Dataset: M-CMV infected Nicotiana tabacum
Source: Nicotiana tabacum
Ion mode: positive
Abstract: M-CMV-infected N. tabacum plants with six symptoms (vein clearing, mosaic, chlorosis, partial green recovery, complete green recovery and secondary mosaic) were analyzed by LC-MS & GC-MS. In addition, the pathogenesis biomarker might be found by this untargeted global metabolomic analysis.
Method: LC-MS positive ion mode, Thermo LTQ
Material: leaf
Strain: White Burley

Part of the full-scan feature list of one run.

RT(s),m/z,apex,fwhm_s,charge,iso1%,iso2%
358,381.4,4.2e4,2,-,-,-
358,968.0,4.0e4,3,1,37,29
358,160.4,2.6e4,7,-,-,-
358,839.8,2.4e4,8,-,-,-
358,769.8,2.1e4,2,-,-,-
358,869.9,2.1e4,15,-,-,-
358,955.9,1.5e4,6,-,-,-
358,704.9,1.2e4,6,-,-,-
358,774.9,1.2e4,3,-,-,-
358,726.3,1.0e4,3,-,-,-
358,746.7,9.4e3,4,-,-,-
358,980.8,9.1e3,5,-,-,-
358,817.1,4.8e4,3,1,29,-
358,787.9,4.5e4,3,1,64,-
358,90.9,4.4e4,9,-,-,-
358,682.7,3.9e4,5,1,59,-
358,789.8,3.9e4,3,1,63,-
358,369.4,2.3e4,3,-,-,-
358,850.8,1.9e4,10,-,-,-
358,946.8,1.8e4,3,-,-,-
358,945.8,1.6e4,2,-,-,-
358,659.9,1.4e4,1,-,-,-
358,766.7,1.3e4,3,1,71,-
358,938.1,1.0e4,3,-,-,-
358,843.9,1.0e4,5,-,-,-
358,884.3,8.9e3,3,-,-,-
359,122.2,2.4e4,4,-,-,-
359,667.7,2.2e4,2,1,39,-
359,693.6,2.0e4,1,1,68,-
359,673.7,1.7e4,3,1,70,-
359,854.8,1.4e4,3,-,-,-
359,993.5,1.3e4,3,-,-,-
359,689.6,1.3e4,4,-,-,-
359,835.7,1.2e4,9,-,-,-
359,709.6,1.2e4,5,-,-,-
359,691.6,1.1e4,4,-,-,-
359,672.0,1.0e4,4,-,-,-
359,168.2,9.5e3,4,-,-,-
359,896.6,9.4e3,4,-,-,-
359,801.0,1.2e4,3,-,-,-
